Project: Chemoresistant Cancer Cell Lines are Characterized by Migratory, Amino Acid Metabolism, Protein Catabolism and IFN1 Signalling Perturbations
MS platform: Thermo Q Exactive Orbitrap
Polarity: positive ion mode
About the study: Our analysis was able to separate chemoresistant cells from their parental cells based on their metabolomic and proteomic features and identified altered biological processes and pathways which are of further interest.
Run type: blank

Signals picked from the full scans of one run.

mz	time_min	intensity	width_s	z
144.960	6.42	1.6e6	11	-
400.244	6.44	1.5e6	65	-
112.087	6.50	2.2e6	26	-
701.492	6.57	1.3e6	28	-
144.967	6.59	1.8e6	15	-
144.987	6.65	5.6e6	8	-
383.217	6.68	1.3e6	48	-
170.118	6.74	8.7e6	13	1
146.999	6.74	1.3e6	5	-
188.128	6.77	8.1e6	12	1
146.985	6.77	2.9e6	15	-
142.123	6.77	1.3e6	10	-
146.968	6.79	1.3e6	13	-
144.973	6.88	2.2e6	15	-
144.959	7.15	1.5e6	5	-
599.401	7.17	2.6e6	111	-
144.973	7.17	2.2e6	10	-
144.963	7.29	2.0e6	6	-
144.938	7.48	1.6e6	76	-
95.060	7.48	1.5e6	13	-
453.845	7.50	2.2e6	116	-
276.728	7.50	1.5e6	23	-
146.968	7.50	1.3e6	19	-
144.960	7.58	1.5e6	13	-
145.001	7.62	2.2e6	8	-
144.987	7.67	6.5e6	90	-
145.005	7.73	2.0e6	5	-
174.113	7.89	2.8e6	9	-
145.005	7.91	2.0e6	9	-
156.102	7.92	2.6e6	10	-
145.001	7.92	2.3e6	5	-
144.961	8.00	2.4e6	4	-
145.001	8.06	2.3e6	7	-
144.964	8.17	2.7e6	5	-
145.001	8.26	2.4e6	9	-
144.935	8.27	1.3e6	64	-
146.968	8.35	1.3e6	14	-
475.326	8.38	1.4e6	34	-
227.677	8.49	1.3e6	13	-
145.003	8.52	2.3e6	14	-
144.963	8.53	2.0e6	12	-
104.071	8.58	1.9e6	90	-
462.350	8.59	1.4e6	11	-
145.001	8.67	2.0e6	13	-
144.967	8.77	2.0e6	22	-
145.006	8.88	2.4e6	8	-
144.963	8.90	2.6e6	11	-
145.001	8.91	3.1e6	18	-
147.000	8.91	1.4e6	21	-
349.264	8.93	2.9e6	91	-
144.938	8.94	1.3e6	27	-
144.960	8.97	2.5e6	9	-
349.766	8.97	1.6e6	37	-
144.973	9.00	3.2e6	79	-
144.966	9.05	2.9e6	6	-
373.233	9.11	3.7e7	128	-
145.029	9.12	1.4e6	35	-
374.236	9.15	8.1e6	109	1
144.970	9.28	3.4e6	171	-
144.959	9.28	1.5e6	18	-
141.114	9.31	2.7e6	231	-
475.326	9.31	1.3e6	13	-
112.087	9.32	4.0e6	344	-
145.004	9.32	2.6e6	10	-
171.113	9.34	6.1e6	310	-
145.001	9.34	2.6e6	16	-
144.998	9.37	2.9e6	26	-
130.159	9.50	1.3e7	44	-
131.162	9.64	1.6e6	37	-
242.880	9.67	2.3e6	209	-
145.005	9.70	1.5e6	5	-
144.963	9.72	2.1e6	6	-
145.001	9.78	1.9e6	4	-
145.004	9.88	2.8e6	8	-
144.963	9.91	3.3e6	9	-
146.961	9.91	1.4e6	6	-
146.996	9.91	1.4e6	9	-
144.935	9.94	1.5e6	94	-
144.987	9.97	6.7e6	117	-
145.027	9.97	1.4e6	62	-
106.086	9.97	1.4e6	47	-
144.959	10.04	2.5e6	5	-
145.002	10.05	3.6e6	9	-
144.966	10.05	2.1e6	9	-
147.000	10.05	1.7e6	7	-
144.959	10.16	2.9e6	5	-
145.008	10.16	1.2e6	6	-
104.071	10.17	2.3e6	93	-
146.990	10.22	2.4e6	75	-
145.002	10.28	2.3e6	16	-
121.958	10.29	1.6e6	177	-
215.035	10.35	1.6e6	69	-
244.878	10.37	2.6e6	204	-
118.086	10.38	1.2e7	387	-
144.960	10.43	2.4e6	8	-
146.996	10.43	1.3e6	26	-
341.764	10.48	2.0e6	64	-
145.030	10.48	1.6e6	58	-
145.005	10.54	2.2e6	14	-
164.981	10.54	1.4e6	199	-
144.962	10.60	3.0e6	15	-
146.960	10.60	1.3e6	14	-
104.071	10.63	2.4e6	36	-
250.051	10.69	1.9e6	176	-
145.001	10.80	2.5e6	16	-
144.959	10.80	1.8e6	9	-
162.985	10.89	2.2e6	149	-
144.967	10.89	1.9e6	17	-
104.071	10.93	2.5e6	17	-
144.938	11.05	1.4e6	27	-
123.964	11.13	2.5e6	356	-
104.071	11.16	2.6e6	5	-
144.963	11.27	2.7e6	8	-
192.138	11.28	1.4e7	47	-
145.027	11.31	1.4e6	100	-
193.142	11.33	2.1e6	43	-
331.254	11.40	1.3e6	16	-
147.003	11.51	1.3e6	5	-
145.004	11.53	2.9e6	5	-
144.962	11.53	2.6e6	11	-
227.677	11.54	1.4e6	17	-
234.077	11.62	1.0e7	280	-
212.095	11.63	1.6e8	197	1
145.001	11.63	2.4e6	5	-
144.966	11.65	1.7e6	15	-
104.071	11.66	2.6e6	21	-
212.116	11.72	1.2e6	135	-
104.071	11.84	2.8e6	12	-
214.100	11.84	1.4e6	129	-
145.003	11.86	1.4e6	10	-
133.134	11.87	9.7e6	15	1
144.973	11.89	2.0e6	11	-
144.987	11.94	5.9e6	60	-
144.963	11.97	2.2e6	16	-
145.005	11.97	1.4e6	7	-
145.001	12.03	2.4e6	11	-
224.128	12.04	4.7e6	223	-
104.071	12.07	2.6e6	5	-
104.071	12.16	2.4e6	7	-
144.935	12.25	1.2e6	71	-
194.118	12.27	3.2e6	218	-
104.071	12.29	2.4e6	12	-
145.001	12.32	2.1e6	7	-
145.005	12.39	1.7e6	9	-
144.964	12.50	2.5e6	26	-
145.005	12.50	2.3e6	7	-
210.899	12.67	1.2e6	75	-
146.993	12.74	1.5e6	100	-
145.001	12.80	2.1e6	4	-
144.959	12.82	1.5e6	7	-
156.077	12.85	1.6e6	303	-
144.967	12.88	1.5e6	17	-
149.129	13.12	1.9e6	12	-
146.968	13.12	1.3e6	91	-
145.001	13.26	2.2e6	10	-
144.959	13.26	1.6e6	5	-
144.963	13.32	2.1e6	16	-
144.967	13.33	1.5e6	19	-
117.139	13.38	2.1e6	25	-
130.967	13.52	4.5e6	326	-
144.973	13.58	2.7e6	45	-
395.215	13.77	2.0e6	94	-
352.253	13.79	2.6e6	94	-
132.965	13.80	2.4e6	285	-
145.005	13.83	1.7e6	5	-
128.972	13.83	1.5e6	4	-
128.937	13.83	1.3e6	21	-
351.250	13.88	2.3e7	104	-
128.944	13.88	1.5e6	34	-
144.963	13.96	1.3e6	9	-
145.002	13.97	1.4e6	6	-
128.970	13.97	1.3e6	6	-
351.752	13.99	1.0e7	108	-
128.967	14.05	1.6e6	15	-
144.967	14.06	1.6e6	22	-
362.743	14.29	3.1e6	67	-
128.937	14.32	1.6e6	16	-
128.962	14.33	2.7e6	43	-
701.493	14.36	6.6e6	137	1
363.244	14.36	1.3e6	19	-
362.241	14.44	6.4e6	93	-
105.042	14.47	2.9e6	40	-
128.946	14.47	2.3e6	13	-
128.973	14.48	2.2e6	5	-
145.005	14.48	1.5e6	5	-
144.963	14.51	1.5e6	18	-
128.934	14.54	1.7e6	20	-
590.857	14.65	1.7e6	8	-
128.937	14.67	2.0e6	5	-
105.042	14.68	3.2e6	10	-
128.970	14.68	2.6e6	6	-
145.002	14.70	1.6e6	6	-
144.966	14.70	1.4e6	13	-
128.957	14.79	4.4e6	5	-
105.042	14.85	3.0e6	5	-
128.939	14.86	2.0e6	6	-
128.963	14.95	3.0e6	25	-
404.233	14.98	1.9e6	23	-
1116.742	14.98	1.8e6	24	-
88.979	15.00	1.3e6	8	-
